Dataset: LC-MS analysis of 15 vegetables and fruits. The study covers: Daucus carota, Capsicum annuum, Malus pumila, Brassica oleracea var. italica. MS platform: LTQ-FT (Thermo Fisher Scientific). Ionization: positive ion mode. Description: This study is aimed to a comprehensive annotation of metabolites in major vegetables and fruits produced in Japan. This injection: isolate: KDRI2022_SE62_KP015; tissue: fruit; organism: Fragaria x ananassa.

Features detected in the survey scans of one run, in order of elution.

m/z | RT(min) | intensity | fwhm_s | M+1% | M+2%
507.150 | 46.84 | 6.5e4 | 20 | - | -
255.195 | 46.84 | 3.4e4 | 35 | - | -
219.174 | 46.84 | 2.6e4 | 32 | - | -
271.080 | 46.84 | 2.5e4 | 39 | - | -
592.393 | 46.84 | 1.7e4 | 20 | - | -
287.055 | 46.90 | 5.8e4 | 21 | - | -
490.304 | 46.90 | 4.4e4 | 20 | - | -
835.219 | 46.90 | 3.4e4 | 29 | - | -
293.102 | 46.90 | 2.6e4 | 29 | - | -
577.131 | 46.90 | 1.4e4 | 23 | - | -
252.085 | 46.90 | 9.1e3 | 17 | - | -
749.420 | 46.95 | 1.1e4 | 22 | - | -
143.070 | 47.12 | 5.1e4 | 26 | - | -
318.264 | 47.12 | 3.2e4 | 28 | - | -
371.242 | 47.12 | 2.4e4 | 11 | - | -
380.228 | 47.12 | 1.4e4 | 18 | - | -
295.187 | 47.12 | 1.4e4 | 15 | - | -
596.364 | 47.16 | 5.1e4 | 11 | - | -
208.096 | 47.16 | 4.6e4 | 23 | - | -
290.232 | 47.16 | 2.5e4 | 19 | - | -
547.160 | 47.16 | 2.2e4 | 35 | - | -
363.201 | 47.16 | 1.7e4 | 29 | - | -
171.076 | 47.21 | 1.1e4 | 53 | - | -
333.117 | 47.21 | 8.5e3 | 39 | - | -
479.117 | 47.26 | 6.9e4 | 14 | - | -
435.128 | 47.39 | 4.8e4 | 16 | - | -
477.212 | 47.39 | 4.6e4 | 17 | - | -
935.074 | 47.39 | 1.8e4 | 23 | - | -
674.071 | 47.39 | 9.2e3 | 19 | - | -
309.097 | 47.44 | 6.5e4 | 20 | - | -
614.740 | 47.49 | 6.2e4 | 115 | - | -
675.749 | 47.49 | 6.1e4 | 96 | - | -
750.204 | 47.49 | 5.6e4 | 18 | - | -
890.429 | 47.49 | 5.5e4 | 12 | - | -
383.243 | 47.49 | 5.2e4 | 15 | - | -
450.305 | 47.49 | 5.1e4 | 15 | - | -
747.089 | 47.49 | 4.9e4 | 61 | - | -
748.643 | 47.49 | 4.0e4 | 48 | - | -
674.482 | 47.49 | 3.4e4 | 78 | - | -
917.066 | 47.49 | 2.7e4 | 26 | - | -
959.679 | 47.49 | 2.5e4 | 45 | - | -
846.072 | 47.49 | 2.2e4 | 56 | - | -
839.169 | 47.49 | 2.2e4 | 46 | - | -
859.502 | 47.54 | 8.1e4 | 12 | 49 | -
657.458 | 47.54 | 6.5e4 | 15 | - | -
508.311 | 47.54 | 6.1e4 | 15 | - | -
443.225 | 47.54 | 5.8e4 | 21 | - | -
472.175 | 47.54 | 5.4e4 | 15 | - | -
612.646 | 47.54 | 4.8e4 | 46 | - | -
843.096 | 47.54 | 4.8e4 | 96 | - | -
203.179 | 47.54 | 3.6e4 | 12 | - | -
615.792 | 47.54 | 2.8e4 | 113 | - | -
967.413 | 47.54 | 2.7e4 | 45 | - | -
636.412 | 47.54 | 1.9e4 | 23 | - | -
546.328 | 47.54 | 1.8e4 | 15 | - | -
670.709 | 47.54 | 1.2e4 | 23 | - | -
534.330 | 47.59 | 5.3e4 | 22 | - | -
823.337 | 47.64 | 3.6e4 | 20 | - | -
507.114 | 47.82 | 5.5e4 | 19 | - | -
649.155 | 47.82 | 3.6e4 | 35 | - | -
545.199 | 47.88 | 7.8e4 | 19 | - | -
311.112 | 47.88 | 3.6e4 | 19 | - | -
293.101 | 47.88 | 2.5e4 | 23 | - | -
552.302 | 47.88 | 2.2e4 | 33 | - | -
959.683 | 47.88 | 1.4e4 | 20 | - | -
680.442 | 47.88 | 1.2e4 | 33 | - | -
392.286 | 47.88 | 8.9e3 | 85 | - | -
333.118 | 47.95 | 8.0e3 | 89 | - | -
626.243 | 48.02 | 7.9e4 | 20 | 31 | -
345.169 | 48.02 | 5.2e4 | 16 | - | -
697.232 | 48.02 | 4.8e4 | 12 | - | -
271.081 | 48.08 | 7.7e3 | 44 | - | -
578.356 | 48.14 | 6.4e4 | 25 | 30 | -
539.343 | 48.21 | 3.2e4 | 17 | - | -
463.122 | 48.21 | 3.1e4 | 17 | - | -
525.307 | 48.21 | 1.8e4 | 17 | - | -
846.077 | 48.21 | 1.1e4 | 47 | - | -
847.060 | 48.21 | 1.0e4 | 72 | - | -
670.712 | 48.21 | 8.7e3 | 32 | - | -
583.202 | 48.28 | 4.3e4 | 17 | - | -
437.144 | 48.28 | 2.8e4 | 17 | - | -
577.133 | 48.28 | 2.0e4 | 21 | - | -
518.353 | 48.28 | 1.7e4 | 68 | - | -
303.122 | 48.36 | 3.7e4 | 20 | - | -
602.296 | 48.36 | 3.2e4 | 20 | - | -
587.103 | 48.36 | 2.5e4 | 24 | - | -
573.063 | 48.36 | 1.7e4 | 16 | - | -
595.192 | 48.36 | 1.6e4 | 20 | - | -
252.086 | 48.36 | 5.7e3 | 89 | - | -
579.219 | 48.43 | 3.6e4 | 23 | 34 | -
557.089 | 48.43 | 2.6e4 | 19 | - | -
287.054 | 48.43 | 2.1e4 | 11 | - | -
624.228 | 48.49 | 6.2e4 | 19 | 29 | -
247.107 | 48.49 | 4.7e4 | 23 | 14 | -
168.066 | 48.49 | 4.8e3 | 36 | - | -
551.306 | 48.55 | 5.3e4 | 14 | - | -
325.210 | 48.55 | 8.4e3 | 90 | - | -
343.268 | 48.55 | 6.3e3 | 52 | - | -
403.158 | 48.60 | 1.3e4 | 19 | - | -
555.222 | 48.60 | 9.6e3 | 14 | - | -
441.240 | 48.60 | 6.2e3 | 14 | - | -
965.084 | 48.67 | 1.5e4 | 28 | - | -
291.107 | 48.67 | 1.4e4 | 256 | - | -
289.091 | 48.67 | 9.7e3 | 75 | - | -
622.382 | 48.74 | 6.5e4 | 24 | 36 | -
465.102 | 48.74 | 3.9e4 | 21 | - | -
289.070 | 48.74 | 2.7e4 | 28 | - | -
271.060 | 48.74 | 1.7e4 | 39 | - | -
569.334 | 48.74 | 1.6e4 | 29 | - | -
477.137 | 48.74 | 1.2e4 | 23 | - | -
739.112 | 48.80 | 6.4e4 | 21 | 40 | -
966.125 | 48.80 | 1.1e4 | 57 | - | -
455.225 | 48.96 | 6.5e4 | 21 | - | -
565.118 | 48.96 | 3.1e4 | 17 | - | -
439.252 | 49.02 | 6.6e4 | 17 | - | -
277.200 | 49.02 | 1.9e4 | 17 | - | -
823.333 | 49.02 | 1.9e4 | 26 | - | -
457.206 | 49.02 | 1.5e4 | 17 | - | -
436.293 | 49.02 | 6.5e3 | 42 | - | -
521.128 | 49.09 | 2.3e4 | 16 | - | -
466.264 | 49.09 | 1.5e4 | 30 | - | -
416.267 | 49.09 | 9.4e3 | 38 | - | -
562.379 | 49.15 | 2.0e4 | 54 | - | -
227.983 | 49.15 | 6.1e3 | 100 | - | -
666.409 | 49.23 | 5.8e4 | 21 | - | -
460.292 | 49.30 | 2.2e4 | 49 | - | -
1120.599 | 49.30 | 1.1e4 | 25 | - | -
550.321 | 49.38 | 2.9e4 | 16 | - | -
373.149 | 49.45 | 4.2e4 | 21 | - | -
211.096 | 49.45 | 2.5e4 | 16 | - | -
434.274 | 49.51 | 4.7e4 | 18 | - | -
439.230 | 49.51 | 3.4e4 | 18 | - | -
455.203 | 49.51 | 2.2e4 | 18 | - | -
486.291 | 49.51 | 2.2e4 | 15 | - | -
371.133 | 49.51 | 1.5e4 | 18 | - | -
319.165 | 49.57 | 7.2e4 | 22 | 20 | -
295.118 | 49.57 | 2.0e4 | 22 | - | -
301.154 | 49.57 | 1.7e4 | 21 | - | -
448.253 | 49.63 | 7.6e4 | 18 | - | -
535.107 | 49.63 | 5.6e4 | 18 | 20 | -
394.243 | 49.63 | 5.6e4 | 18 | - | -
469.182 | 49.63 | 3.8e4 | 18 | - | -
399.199 | 49.63 | 3.5e4 | 18 | - | -
363.179 | 49.63 | 3.3e4 | 14 | - | -
415.173 | 49.63 | 2.9e4 | 18 | - | -
476.283 | 49.63 | 1.3e4 | 14 | - | -
453.209 | 49.68 | 5.4e4 | 18 | - | -
710.434 | 49.68 | 4.9e4 | 24 | - | -
607.201 | 49.68 | 1.9e4 | 21 | - | -
620.280 | 49.68 | 1.5e4 | 14 | - | -
199.988 | 49.68 | 7.5e3 | 122 | - | -
606.405 | 49.74 | 2.3e4 | 49 | 28 | -
522.291 | 49.80 | 3.9e4 | 13 | - | -
391.284 | 49.80 | 2.8e4 | 1341 | - | -
751.772 | 49.80 | 1.0e4 | 14 | - | -
488.177 | 49.86 | 2.3e4 | 13 | - | -
297.097 | 49.86 | 1.8e4 | 18 | - | -
563.154 | 49.92 | 2.0e4 | 19 | - | -
451.271 | 49.92 | 8.3e3 | 20 | - | -
469.330 | 49.96 | 5.0e4 | 16 | - | -
504.319 | 49.96 | 3.4e4 | 45 | - | -
392.286 | 49.96 | 1.1e4 | 151 | - | -
487.341 | 50.00 | 8.3e4 | 16 | 32 | -
443.225 | 50.00 | 5.9e4 | 16 | - | -
305.159 | 50.00 | 3.4e4 | 16 | - | -
748.641 | 50.00 | 3.3e4 | 125 | - | -
667.404 | 50.00 | 3.2e4 | 19 | - | -
615.795 | 50.00 | 2.4e4 | 41 | - | -
203.179 | 50.00 | 2.0e4 | 23 | - | -
490.192 | 50.00 | 2.0e4 | 10 | - | -
257.211 | 50.00 | 1.9e4 | 12 | - | -
1124.105 | 50.00 | 1.9e4 | 35 | - | -
670.706 | 50.00 | 1.3e4 | 33 | - | -
450.305 | 50.04 | 6.1e4 | 16 | - | -
472.174 | 50.04 | 5.4e4 | 19 | - | -
750.205 | 50.04 | 4.6e4 | 268 | - | -
837.517 | 50.04 | 3.4e4 | 13 | - | -
647.364 | 50.04 | 3.2e4 | 10 | - | -
610.565 | 50.04 | 3.0e4 | 37 | - | -
613.691 | 50.04 | 2.5e4 | 30 | - | -
462.306 | 50.04 | 2.4e4 | 20 | - | -
446.222 | 50.04 | 2.3e4 | 10 | - | -
967.415 | 50.04 | 2.2e4 | 39 | - | -
856.582 | 50.04 | 2.1e4 | 10 | - | -
959.677 | 50.04 | 1.9e4 | 95 | - | -
584.340 | 50.04 | 1.5e4 | 20 | - | -
508.311 | 50.08 | 7.6e4 | 19 | 26 | -
675.751 | 50.08 | 5.5e4 | 74 | - | -
612.646 | 50.08 | 4.0e4 | 102 | - | -
671.961 | 50.08 | 3.7e4 | 106 | - | -
817.453 | 50.08 | 2.5e4 | 11 | - | -
839.162 | 50.08 | 2.0e4 | 67 | - | -
257.608 | 50.08 | 1.9e4 | 16 | - | -
399.201 | 50.08 | 1.8e4 | 20 | - | -
847.071 | 50.08 | 1.7e4 | 203 | - | -
266.233 | 50.08 | 1.3e4 | 47 | - | -
394.243 | 50.12 | 6.6e4 | 20 | - | -
434.274 | 50.18 | 3.1e4 | 16 | - | -
415.174 | 50.18 | 1.8e4 | 31 | - | -
845.324 | 50.18 | 1.8e4 | 19 | - | -
